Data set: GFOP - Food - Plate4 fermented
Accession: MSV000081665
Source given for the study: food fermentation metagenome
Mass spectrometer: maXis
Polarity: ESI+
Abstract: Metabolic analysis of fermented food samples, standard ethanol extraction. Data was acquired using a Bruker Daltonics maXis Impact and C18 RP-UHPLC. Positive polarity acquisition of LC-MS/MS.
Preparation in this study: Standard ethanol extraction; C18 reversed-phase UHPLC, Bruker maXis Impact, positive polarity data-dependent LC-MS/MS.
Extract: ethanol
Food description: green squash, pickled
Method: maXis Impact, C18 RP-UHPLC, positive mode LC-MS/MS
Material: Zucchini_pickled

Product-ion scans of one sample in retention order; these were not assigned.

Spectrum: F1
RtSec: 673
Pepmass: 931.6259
mass: [931.625, 447.283, 795.520, 215.141, 80.946, 157.117, 175.130]
i: [100, 6, 4, 3, 3, 3, 3]

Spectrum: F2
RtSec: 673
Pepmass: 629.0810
mass: [629.079, 447.284, 438.276, 389.244, 117.089, 467.300, 563.373, 438.783, 191.903, 186.120, 506.319, 190.901, 496.314, 621.395, 380.235, 496.815, 342.216, 371.237, 175.133]
i: [100, 3, 3, 2, 2, 2, 2, 2, 2, 2, 2, 2, 2, 2, 1, 1, 1, 1, 1]

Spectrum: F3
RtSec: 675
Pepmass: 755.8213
mass: [755.826, 755.490, 756.159, 755.582]
i: [100, 68, 66, 4]

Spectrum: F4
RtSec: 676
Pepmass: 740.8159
mass: [741.148, 740.817, 740.480]
i: [100, 81, 6]

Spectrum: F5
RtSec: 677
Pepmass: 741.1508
mass: [741.148, 738.487]
i: [100, 4]

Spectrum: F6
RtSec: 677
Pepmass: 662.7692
mass: [662.770, 284.805, 447.284, 136.058]
i: [100, 7, 6, 6]

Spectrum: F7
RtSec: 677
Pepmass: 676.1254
mass: [673.115, 672.773, 673.772, 335.212]
i: [100, 74, 49, 42]

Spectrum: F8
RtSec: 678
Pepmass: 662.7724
mass: [662.769, 117.089, 380.236]
i: [100, 5, 3]

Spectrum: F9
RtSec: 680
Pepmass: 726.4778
mass: [726.475, 685.418, 439.264]
i: [100, 4, 4]

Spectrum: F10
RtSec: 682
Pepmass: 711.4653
mass: [711.465, 573.474, 203.045]
i: [100, 10, 6]

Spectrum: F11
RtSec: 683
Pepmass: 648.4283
mass: [648.427, 438.272, 505.322, 554.362, 447.285, 563.364, 215.135, 496.315, 380.239]
i: [100, 3, 2, 2, 2, 2, 2, 2, 2]

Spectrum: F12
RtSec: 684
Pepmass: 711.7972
mass: [711.799, 573.475, 621.405, 389.240]
i: [100, 6, 3, 3]

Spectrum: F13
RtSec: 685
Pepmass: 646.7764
mass: [505.323, 409.262, 643.416, 622.406, 467.298, 496.319, 621.400, 563.365, 643.758, 117.087, 175.130, 140.898, 438.279, 389.239]
i: [100, 85, 85, 73, 72, 64, 64, 60, 56, 56, 51, 50, 50, 47]

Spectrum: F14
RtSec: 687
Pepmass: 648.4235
mass: [648.426, 438.275, 632.406, 563.363, 621.415, 409.257, 447.280, 380.233, 467.300, 645.656, 645.916, 622.414, 438.772, 117.088, 342.216]
i: [100, 2, 2, 2, 2, 2, 2, 2, 2, 2, 1, 1, 1, 1, 1]

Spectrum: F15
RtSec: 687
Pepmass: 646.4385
mass: [467.301, 505.325, 644.420, 496.320, 643.762, 447.286, 409.260, 438.776, 380.237, 563.365, 389.235, 644.092, 643.425, 621.414, 351.717, 80.945, 496.814, 313.188, 186.119, 555.358]
i: [100, 67, 66, 63, 60, 60, 52, 52, 51, 50, 48, 48, 45, 40, 39, 36, 36, 35, 33, 33]

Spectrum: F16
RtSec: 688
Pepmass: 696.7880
mass: [696.787, 190.898, 648.431, 191.898]
i: [100, 7, 3, 3]

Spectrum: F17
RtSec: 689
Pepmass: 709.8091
mass: [706.791, 203.050, 707.130, 190.895, 707.464]
i: [100, 77, 73, 51, 33]

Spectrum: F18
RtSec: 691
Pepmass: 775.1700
mass: [774.836, 775.171, 775.504]
i: [100, 94, 56]

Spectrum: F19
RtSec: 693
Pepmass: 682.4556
mass: [682.446, 679.453]
i: [100, 5]

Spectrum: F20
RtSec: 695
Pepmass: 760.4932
mass: [760.494, 135.001, 758.458]
i: [100, 6, 5]

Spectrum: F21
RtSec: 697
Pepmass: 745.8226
mass: [745.819, 745.483, 746.153, 744.469]
i: [100, 81, 65, 5]

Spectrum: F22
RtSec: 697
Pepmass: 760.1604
mass: [760.160, 756.482, 758.462]
i: [100, 8, 5]

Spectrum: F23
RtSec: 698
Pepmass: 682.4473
mass: [682.448, 613.462, 614.465, 447.297, 679.450, 380.239]
i: [100, 10, 7, 3, 3, 2]

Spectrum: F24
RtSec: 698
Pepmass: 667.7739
mass: [667.771, 80.946, 621.405, 613.459, 664.702, 135.001]
i: [100, 4, 4, 3, 3, 3]

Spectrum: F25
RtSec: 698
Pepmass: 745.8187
mass: [745.819, 613.461, 496.326, 158.959, 554.851, 468.278, 744.151, 682.115]
i: [100, 5, 5, 4, 4, 4, 4, 3]

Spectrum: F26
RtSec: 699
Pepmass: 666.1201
mass: [505.322, 663.106, 563.364, 651.757, 447.281, 663.452, 409.259, 662.768, 663.422, 389.243, 467.295, 496.295]
i: [100, 90, 76, 72, 72, 58, 56, 56, 54, 49, 47, 47]

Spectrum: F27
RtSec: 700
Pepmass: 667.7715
mass: [667.773, 380.236, 438.276, 613.463, 563.367, 505.316, 621.402, 447.277, 409.256, 135.002, 651.406, 467.301]
i: [100, 3, 3, 3, 2, 2, 2, 2, 2, 2, 2, 2]

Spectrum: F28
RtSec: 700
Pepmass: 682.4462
mass: [682.448, 613.470, 613.422, 431.272, 496.317, 614.473, 467.301]
i: [100, 7, 3, 3, 2, 2, 2]

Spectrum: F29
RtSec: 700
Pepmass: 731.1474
mass: [731.146, 613.472, 158.960, 727.956, 446.277, 728.983]
i: [100, 4, 3, 3, 3, 3]

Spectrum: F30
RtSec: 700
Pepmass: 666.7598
mass: [666.753, 438.778, 135.001, 380.236, 467.290, 563.358, 652.093, 447.284, 409.256, 438.279, 651.423, 389.243, 496.311, 554.351, 87.043, 583.376]
i: [100, 12, 11, 11, 10, 9, 9, 8, 7, 7, 7, 7, 7, 7, 7, 6]

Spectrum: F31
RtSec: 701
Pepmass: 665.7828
mass: [380.233, 134.999, 663.479, 438.279, 621.408, 525.335, 158.964, 663.107, 651.419, 255.151]
i: [100, 77, 75, 72, 69, 65, 63, 51, 50, 48]

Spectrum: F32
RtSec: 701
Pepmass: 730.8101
mass: [730.814, 446.272, 417.257]
i: [100, 5, 4]

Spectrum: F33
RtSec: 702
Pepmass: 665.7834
mass: [662.755, 438.278, 389.240, 409.260, 664.185, 380.239, 447.279, 663.089, 331.203, 117.088, 651.414, 663.430, 157.101, 621.406, 496.323, 313.189, 475.274, 467.293, 158.959]
i: [100, 94, 69, 67, 65, 64, 62, 61, 56, 52, 52, 52, 51, 49, 48, 47, 47, 46, 45]

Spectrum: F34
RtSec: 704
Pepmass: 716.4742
mass: [716.469, 134.999, 132.982, 713.561, 424.270]
i: [100, 5, 5, 4, 4]

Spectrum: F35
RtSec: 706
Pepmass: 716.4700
mass: [716.472, 667.773, 482.309, 621.408]
i: [100, 3, 3, 3]

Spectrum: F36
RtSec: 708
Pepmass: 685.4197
mass: [685.420, 682.446, 682.781, 682.118, 682.182, 683.405, 132.985, 667.776, 667.441, 683.119, 609.388]
i: [100, 2, 2, 2, 1, 1, 1, 1, 1, 1, 1]

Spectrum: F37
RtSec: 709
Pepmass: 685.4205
mass: [685.422, 682.448, 667.765]
i: [100, 1, 1]

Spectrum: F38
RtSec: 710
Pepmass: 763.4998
mass: [101.068, 102.071]
i: [100, 5]

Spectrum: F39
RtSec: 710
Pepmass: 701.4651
mass: [701.460, 698.440, 158.957, 697.981]
i: [100, 5, 5, 5]

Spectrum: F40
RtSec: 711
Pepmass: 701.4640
mass: [701.460, 697.979, 431.267, 158.956, 203.052, 698.930, 698.423]
i: [100, 6, 5, 4, 4, 4, 4]

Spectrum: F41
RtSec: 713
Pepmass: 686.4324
mass: [686.436, 684.420, 380.237, 671.101, 671.430, 670.765, 649.402]
i: [100, 8, 6, 6, 6, 5, 5]

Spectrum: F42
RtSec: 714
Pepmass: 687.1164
mass: [687.117, 685.421, 670.763, 423.253, 671.434, 671.077, 475.278]
i: [100, 48, 6, 5, 5, 4, 4]

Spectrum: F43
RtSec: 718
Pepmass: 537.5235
mass: [282.273, 299.301, 281.289, 283.276, 537.520, 300.302, 254.244]
i: [100, 29, 20, 20, 4, 3, 3]

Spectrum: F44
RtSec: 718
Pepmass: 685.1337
mass: [438.282, 682.787, 679.441, 389.233, 559.503, 467.298, 671.432, 380.236]
i: [100, 63, 62, 56, 56, 51, 47, 46]

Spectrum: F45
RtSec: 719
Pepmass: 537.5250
mass: [282.273, 299.300, 283.276, 281.289, 300.303, 537.531, 134.998]
i: [100, 25, 20, 15, 8, 4, 3]

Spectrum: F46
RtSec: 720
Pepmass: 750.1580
mass: [750.157, 134.997, 559.501]
i: [100, 7, 6]

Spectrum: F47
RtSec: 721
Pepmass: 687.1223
mass: [687.122, 685.422, 409.257, 559.499, 467.304, 679.444, 505.321, 351.221, 496.332, 438.280, 132.989, 621.405, 380.234, 157.096, 215.140, 616.490]
i: [100, 10, 4, 2, 2, 2, 2, 2, 2, 2, 2, 2, 2, 1, 1, 1]

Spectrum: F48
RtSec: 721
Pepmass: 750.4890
mass: [750.493, 388.238]
i: [100, 4]

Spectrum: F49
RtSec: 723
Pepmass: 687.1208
mass: [687.121, 685.428, 135.004, 467.305, 438.277, 447.286, 505.328, 621.412, 216.922, 583.377, 157.120, 683.961, 559.511, 685.339]
i: [100, 9, 3, 3, 2, 2, 2, 2, 2, 1, 1, 1, 1, 1]

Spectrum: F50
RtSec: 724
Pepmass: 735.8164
mass: [735.819, 687.140, 158.963, 687.458, 134.999]
i: [100, 5, 5, 4, 4]

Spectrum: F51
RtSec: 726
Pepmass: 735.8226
mass: [735.817, 226.948, 687.455, 380.253]
i: [100, 8, 5, 5]

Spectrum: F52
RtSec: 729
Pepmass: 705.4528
mass: [705.453, 135.002, 510.829, 690.456, 687.125, 481.302, 701.800]
i: [100, 14, 11, 10, 9, 8, 7]

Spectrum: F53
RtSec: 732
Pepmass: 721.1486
mass: [721.146, 135.001, 718.803, 492.306, 489.308]
i: [100, 7, 6, 5, 5]

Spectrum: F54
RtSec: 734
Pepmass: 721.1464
mass: [721.146, 431.271, 135.000, 460.296]
i: [100, 5, 5, 4]

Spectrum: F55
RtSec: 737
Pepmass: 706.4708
mass: [706.470, 621.412, 467.301, 447.282, 135.000, 690.123, 679.445, 158.962, 468.304, 90.975, 704.495]
i: [100, 4, 4, 4, 4, 3, 3, 3, 3, 3, 3]

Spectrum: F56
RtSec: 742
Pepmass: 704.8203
mass: [702.593, 409.259, 135.001, 701.792]
i: [100, 80, 62, 62]

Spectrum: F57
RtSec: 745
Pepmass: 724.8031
mass: [724.802, 721.484, 706.475, 685.418, 686.441, 721.148, 135.002, 706.802, 568.362, 722.168, 709.797, 510.313, 706.141]
i: [100, 22, 16, 10, 10, 10, 9, 9, 8, 8, 7, 7, 7]

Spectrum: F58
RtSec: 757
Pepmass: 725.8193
mass: [725.821, 135.003, 685.429, 686.435]
i: [100, 10, 7, 6]

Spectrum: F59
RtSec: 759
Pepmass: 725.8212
mass: [725.824, 685.431, 226.949, 135.001, 447.291, 467.307]
i: [100, 13, 5, 4, 4, 4]
